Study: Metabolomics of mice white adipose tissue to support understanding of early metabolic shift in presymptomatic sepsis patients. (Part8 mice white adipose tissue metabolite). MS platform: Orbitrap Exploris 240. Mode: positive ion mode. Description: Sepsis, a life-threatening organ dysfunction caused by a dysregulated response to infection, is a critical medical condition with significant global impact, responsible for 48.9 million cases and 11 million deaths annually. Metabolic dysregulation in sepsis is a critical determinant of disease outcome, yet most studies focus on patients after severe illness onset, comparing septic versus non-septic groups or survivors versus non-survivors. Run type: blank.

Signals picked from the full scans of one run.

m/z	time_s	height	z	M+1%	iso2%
180.967	250	3.0e4	-	-	-
94.065	251	4.8e4	-	-	-
463.808	251	3.5e4	-	-	-
460.829	251	3.4e4	-	-	-
162.956	252	2.4e5	-	-	-
462.825	252	1.2e5	1	18	21
163.940	252	9.6e4	-	-	-
467.801	252	9.5e4	-	-	-
96.982	252	6.1e4	-	-	-
480.836	252	5.1e4	-	-	-
422.804	252	3.9e4	-	-	-
309.870	252	3.3e4	-	-	-
465.806	252	2.7e4	-	-	-
470.812	252	9.3e4	1	14	-
132.102	252	4.9e4	-	-	-
482.834	252	4.5e4	-	-	-
279.884	252	3.7e4	-	-	-
471.795	252	3.2e4	-	-	-
461.830	252	2.4e4	-	-	-
484.828	253	1.4e5	-	-	-
466.818	253	3.7e4	-	-	-
509.720	253	2.4e4	-	-	-
363.790	254	8.4e4	1	16	-
121.954	254	6.6e4	-	-	-
488.822	254	5.1e4	-	-	-
178.123	254	4.8e4	-	-	-
240.123	254	3.8e4	-	-	-
418.811	254	3.2e4	-	-	-
485.811	254	8.7e4	1	18	-
481.725	254	4.5e4	-	-	-
294.908	254	4.0e4	-	-	-
102.972	254	3.9e4	-	-	-
98.980	254	2.8e4	-	-	-
119.959	255	1.5e5	-	-	-
254.139	255	1.2e5	1	16	-
103.050	255	9.4e4	-	-	-
381.800	255	6.7e4	-	-	-
125.032	255	3.2e4	-	-	-
127.073	256	3.0e4	-	-	-
71.973	257	2.5e4	-	-	-
137.046	257	2.1e5	-	-	-
119.959	257	1.8e5	-	-	-
75.969	257	5.8e4	-	-	-
148.977	258	2.1e5	-	-	-
324.053	258	4.0e4	-	-	-
266.912	258	3.0e4	-	-	-
120.058	258	2.6e4	-	-	-
295.891	259	7.1e4	-	-	-
168.095	259	6.0e4	-	-	-
165.055	259	4.4e4	-	-	-
279.055	259	4.2e4	-	-	-
97.040	259	3.0e4	-	-	-
71.086	259	2.6e4	-	-	-
216.098	259	2.4e4	-	-	-
677.335	259	2.4e4	-	-	-
124.039	259	3.3e4	-	-	-
85.101	259	2.6e4	-	-	-
118.966	260	1.9e5	-	-	-
101.107	260	4.5e4	-	-	-
277.881	260	3.4e4	-	-	-
485.830	260	2.6e4	-	-	-
93.055	261	6.6e4	-	-	-
181.026	261	4.6e4	-	-	-
142.097	261	2.9e4	-	-	-
75.044	262	1.1e5	-	-	-
83.060	262	9.8e4	-	-	-
119.070	262	7.7e4	-	-	-
184.118	262	5.7e4	-	-	-
260.878	262	3.3e4	-	-	-
121.040	263	3.1e5	-	-	-
205.047	263	3.9e4	-	-	-
134.081	263	3.7e4	-	-	-
182.081	264	2.6e4	-	-	-
114.055	265	5.7e4	-	-	-
150.091	265	4.4e4	-	-	-
192.159	269	2.9e4	-	-	-
74.060	270	3.6e5	-	-	-
206.121	272	2.4e4	-	-	-
511.200	272	8.2e4	2	39	-
513.678	272	5.8e4	-	-	-
100.039	272	2.6e4	-	-	-
190.988	272	2.6e4	-	-	-
130.050	274	4.2e4	-	-	-
429.824	274	3.0e4	-	-	-
431.819	275	9.6e4	-	-	-
241.216	275	3.2e4	-	-	-
170.081	275	8.7e4	-	-	-
152.071	275	4.3e4	-	-	-
268.154	276	4.5e4	-	-	-
111.055	277	3.5e4	-	-	-
241.128	277	3.3e4	-	-	-
109.076	277	3.1e4	-	-	-
267.896	277	2.4e4	-	-	-
112.051	278	1.5e5	-	-	-
136.062	279	1.5e5	-	-	-
235.119	279	2.8e4	-	-	-
266.139	280	4.8e4	-	-	-
150.055	280	3.5e4	-	-	-
210.112	280	1.9e5	1	13	-
168.066	280	5.8e4	-	-	-
152.057	280	3.4e4	-	-	-
166.086	280	3.3e4	-	-	-
202.180	281	2.9e5	1	12	-
96.044	281	1.9e5	-	-	-
107.070	282	1.8e5	-	-	-
464.722	282	5.8e4	-	-	-
124.097	282	3.5e4	-	-	-
129.052	282	2.5e4	-	-	-
282.170	283	2.9e4	-	-	-
252.123	283	1.8e5	1	16	-
94.065	283	8.6e4	-	-	-
250.144	284	1.8e5	1	15	-
163.061	284	2.9e4	-	-	-
143.082	284	2.4e4	-	-	-
158.154	285	1.7e5	1	11	-
185.165	285	2.6e4	-	-	-
138.055	285	2.5e4	-	-	-
172.170	286	8.4e4	-	-	-
135.044	286	6.0e4	-	-	-
126.055	286	3.7e4	-	-	-
264.123	286	3.7e4	-	-	-
195.115	286	3.3e4	-	-	-
72.044	288	6.4e4	-	-	-
121.040	288	4.6e4	-	-	-
271.871	288	2.4e4	-	-	-
159.013	289	1.0e5	-	-	-
217.068	289	8.6e4	-	-	-
123.092	289	8.2e4	-	-	-
236.128	290	3.5e5	1	13	-
192.087	290	4.8e4	-	-	-
89.964	292	3.1e5	-	-	-
177.076	292	8.5e4	-	-	-
163.123	293	3.0e4	-	-	-
218.139	294	2.6e4	-	-	-
160.108	296	4.2e4	-	-	-
117.055	296	1.3e5	-	-	-
135.065	296	2.4e4	-	-	-
238.144	297	3.2e5	-	-	-
178.123	297	1.2e5	-	-	-
81.070	297	3.2e4	-	-	-
157.047	297	2.5e4	-	-	-
280.154	298	2.5e4	-	-	-
168.102	298	3.7e4	-	-	-
166.072	299	2.7e4	-	-	-
156.138	301	3.0e4	-	-	-
282.170	303	5.8e4	-	-	-
199.128	304	6.6e4	-	-	-
137.046	304	5.8e4	-	-	-
181.107	304	3.6e4	-	-	-
73.028	304	3.0e4	-	-	-
83.049	304	3.0e4	-	-	-
167.972	304	2.5e4	-	-	-
517.778	305	4.3e4	-	-	-
179.000	306	3.0e4	-	-	-
130.159	307	6.2e4	-	-	-
160.990	307	3.8e4	-	-	-
495.741	307	3.0e4	-	-	-
284.099	307	2.9e4	-	-	-
181.064	308	2.8e4	-	-	-
166.050	309	2.9e4	-	-	-
133.086	309	9.4e4	-	-	-
217.106	309	2.9e4	-	-	-
115.075	310	5.1e4	-	-	-
297.061	310	2.5e4	-	-	-
95.086	311	3.4e4	-	-	-
182.058	311	2.5e4	-	-	-
236.128	312	3.2e5	1	14	-
187.155	312	4.5e4	-	-	-
228.232	314	3.7e4	-	-	-
89.060	314	4.2e5	-	-	-
173.078	314	1.0e5	-	-	-
129.053	314	2.5e4	-	-	-
168.123	315	8.1e4	-	-	-
206.102	315	2.3e4	-	-	-
264.159	316	5.7e4	-	-	-
127.015	316	3.2e4	-	-	-
165.031	317	3.0e5	-	-	-
142.086	317	2.6e4	-	-	-
282.114	317	1.7e5	2	30	-
131.070	317	1.3e5	-	-	-
563.222	317	5.9e4	-	-	-
270.116	317	2.8e4	-	-	-
129.055	317	2.4e4	-	-	-
245.100	318	4.1e5	1	10	-
240.144	318	1.2e5	-	-	-
152.057	318	1.1e5	-	-	-
149.081	318	8.2e4	-	-	-
261.073	318	3.6e4	-	-	-
254.160	318	3.2e4	-	-	-
149.961	320	9.3e4	-	-	-
122.096	320	9.3e4	-	-	-
294.920	320	3.7e4	-	-	-
431.778	320	3.6e4	-	-	-
71.049	320	3.3e4	-	-	-
184.060	320	3.0e4	-	-	-
150.112	320	2.8e4	-	-	-
314.850	321	7.2e4	-	-	-
175.096	321	3.1e4	-	-	-
69.070	322	2.4e4	-	-	-
115.037	322	4.0e4	-	-	-
149.972	322	3.4e4	-	-	-
250.144	323	2.9e5	1	17	-
236.072	323	3.5e4	-	-	-
159.982	323	3.3e4	-	-	-
276.108	324	1.8e5	1	14	-
132.138	324	4.7e4	-	-	-
186.076	324	3.5e4	-	-	-
308.936	324	3.3e4	-	-	-
378.813	324	3.2e4	-	-	-
499.828	324	3.0e4	-	-	-
300.290	324	2.4e4	-	-	-
141.102	325	6.9e4	-	-	-
138.128	325	3.6e4	-	-	-
460.780	325	3.2e4	-	-	-
417.840	325	2.7e4	-	-	-
132.066	325	2.7e4	-	-	-
268.104	325	4.0e5	1	13	-
247.115	325	3.9e4	-	-	-
122.974	326	3.0e4	-	-	-
170.129	326	2.7e4	-	-	-
185.092	326	2.6e4	-	-	-
136.989	327	3.3e4	-	-	-
481.817	327	3.3e4	-	-	-
122.009	327	3.3e4	-	-	-
278.889	328	6.0e4	-	-	-
281.912	328	5.2e4	-	-	-
145.967	328	2.6e4	-	-	-
248.901	329	5.3e4	-	-	-
282.170	329	4.9e4	-	-	-
183.102	329	3.3e4	-	-	-
191.091	329	2.5e4	-	-	-
252.109	330	3.5e5	-	-	-
239.149	330	2.5e5	-	-	-
256.175	330	1.8e5	-	-	-
158.096	331	1.0e5	-	-	-
98.099	331	7.6e4	-	-	-
278.057	331	6.3e4	-	-	-
793.375	332	4.4e5	2	85	-
811.851	332	4.1e5	2	121	-
973.483	332	4.0e5	1	78	-
628.233	332	3.7e5	2	52	-
479.763	332	3.7e5	2	83	-
595.288	332	3.6e5	-	-	-
109.092	332	3.3e5	-	-	-
611.261	332	3.1e5	-	-	-
686.832	332	3.0e5	-	-	-
679.349	332	3.0e5	2	135	-
697.823	332	2.5e5	2	123	-
400.177	332	2.4e5	-	-	-
129.128	332	2.4e5	-	-	-
745.429	332	2.4e5	-	-	-
800.357	332	2.3e5	-	-	-
446.182	332	2.2e5	-	-	-
623.756	332	2.1e5	-	-	-
423.167	332	2.1e5	-	-	-
600.271	332	2.1e5	-	-	-
792.873	332	2.0e5	-	-	-
136.081	332	2.0e5	-	-	-
773.394	332	2.0e5	2	84	-
627.732	332	1.9e5	-	-	-
972.482	332	1.9e5	-	-	-
291.064	332	1.8e5	-	-	-
156.126	332	1.8e5	-	-	-
811.351	332	1.8e5	-	-	-
573.808	332	1.7e5	-	-	-
258.089	332	1.7e5	-	-	-
110.098	332	1.7e5	-	-	-
709.817	332	1.7e5	-	-	-
315.064	332	1.6e5	-	-	-
622.753	332	1.6e5	-	-	-
822.339	332	1.5e5	-	-	-
447.189	332	1.5e5	-	-	-
272.066	332	1.5e5	-	-	-
273.054	332	1.5e5	-	-	-
674.239	332	1.5e5	-	-	-
599.772	332	1.5e5	-	-	-
437.161	332	1.4e5	-	-	-
113.087	332	1.4e5	-	-	-
155.097	332	1.3e5	-	-	-
385.212	332	1.3e5	-	-	-
697.320	332	1.3e5	-	-	-
108.086	332	1.2e5	-	-	-
627.233	332	1.2e5	-	-	-
678.848	332	1.2e5	-	-	-
768.417	332	1.1e5	-	-	-
593.288	332	1.1e5	-	-	-
305.080	332	1.1e5	-	-	-
479.260	332	1.1e5	-	-	-
914.383	332	1.1e5	-	-	-
112.081	332	1.0e5	-	-	-
584.297	332	9.8e4	2	80	-
183.058	332	8.9e4	-	-	-
340.220	332	8.6e4	-	-	-
592.785	332	8.5e4	-	-	-
537.131	332	8.5e4	-	-	-
212.092	332	8.4e4	-	-	-
405.004	332	7.1e4	-	-	-
273.063	332	6.7e4	-	-	-
103.979	332	5.6e4	-	-	-
230.183	332	5.6e4	-	-	-
192.972	332	5.0e4	-	-	-
97.092	332	4.6e4	-	-	-
418.188	332	4.5e4	-	-	-
172.124	332	2.5e5	-	-	-
195.112	332	1.9e5	-	-	-
114.066	332	9.2e4	-	-	-
551.146	332	7.8e4	-	-	-
218.100	332	5.9e4	-	-	-
406.011	332	5.6e4	-	-	-
201.123	332	4.0e4	-	-	-
296.043	333	1.2e5	-	-	-
391.997	333	9.3e4	-	-	-
265.080	334	1.3e5	-	-	-
127.050	334	6.9e4	-	-	-
441.974	334	5.9e4	-	-	-
208.133	334	3.0e5	1	12	-
209.102	334	2.7e5	-	-	-
167.091	334	2.1e5	-	-	-
191.091	334	5.8e4	-	-	-
166.086	334	5.0e4	-	-	-
178.123	334	3.6e4	-	-	-
231.084	335	7.3e4	-	-	-
247.115	335	6.8e4	-	-	-
120.081	335	2.8e4	-	-	-
226.134	335	2.7e4	-	-	-
241.155	336	6.1e4	-	-	-
203.223	336	3.4e4	-	-	-
127.075	336	3.4e4	-	-	-
314.314	336	2.4e4	-	-	-
196.133	336	2.4e4	-	-	-
90.948	336	2.4e4	-	-	-
222.149	337	2.5e5	1	14	-
238.144	337	4.0e4	-	-	-
126.055	337	3.5e4	-	-	-
236.128	338	4.2e4	-	-	-
264.159	339	1.4e5	-	-	-
119.090	339	6.5e4	-	-	-
128.143	339	4.9e4	-	-	-
318.792	339	4.1e4	-	-	-
100.112	339	1.0e5	-	-	-
136.112	339	8.6e4	-	-	-
431.819	339	5.3e4	-	-	-
330.170	339	2.5e4	-	-	-
302.196	340	1.4e5	-	-	-
484.828	340	5.8e4	-	-	-
485.811	340	5.3e4	-	-	-
79.956	340	4.8e4	-	-	-
336.803	340	3.4e4	-	-	-
785.617	340	2.7e4	-	-	-
100.076	341	1.9e5	-	-	-
464.723	341	4.8e4	-	-	-
246.862	341	4.6e4	-	-	-
90.971	341	4.3e4	-	-	-
400.800	341	2.6e4	-	-	-
217.105	341	2.3e5	-	-	-
177.112	341	2.1e5	-	-	-
282.883	341	7.0e4	-	-	-
212.149	341	5.6e4	-	-	-
295.891	341	3.7e4	-	-	-
470.812	341	3.0e4	-	-	-
177.956	341	2.4e4	-	-	-
164.948	341	2.4e4	-	-	-
517.778	342	5.0e4	-	-	-
127.075	342	4.6e4	-	-	-
263.196	342	3.1e4	-	-	-
81.954	342	2.5e4	-	-	-
152.100	342	2.4e4	-	-	-
318.191	343	9.8e4	-	-	-
381.800	343	3.5e4	-	-	-
139.965	343	2.4e4	-	-	-
145.134	344	5.2e4	-	-	-
281.899	344	4.8e4	-	-	-
265.889	344	4.5e4	-	-	-
262.877	344	3.1e4	-	-	-
233.102	344	2.7e4	-	-	-
250.144	345	7.9e4	-	-	-
300.202	346	3.4e5	-	-	-
283.175	346	1.9e5	-	-	-
179.091	346	3.9e4	-	-	-
181.987	346	4.8e4	-	-	-
73.028	346	4.2e4	-	-	-
122.974	346	3.4e4	-	-	-
664.786	347	3.2e5	2	76	-
263.889	347	1.5e5	-	-	-
220.133	347	6.1e4	-	-	-
481.817	347	3.6e4	-	-	-
118.943	347	3.2e4	-	-	-
171.169	348	3.6e4	-	-	-
220.118	348	3.4e4	-	-	-
286.186	349	4.5e4	-	-	-
291.142	349	4.2e4	-	-	-
173.165	349	3.4e4	-	-	-
184.097	349	2.7e4	-	-	-
137.970	349	5.6e4	-	-	-
363.790	350	5.5e4	-	-	-
142.165	350	3.1e4	-	-	-
206.139	351	1.8e5	1	12	-
431.777	351	4.3e4	-	-	-
495.741	351	2.6e4	-	-	-
228.121	351	2.4e4	-	-	-
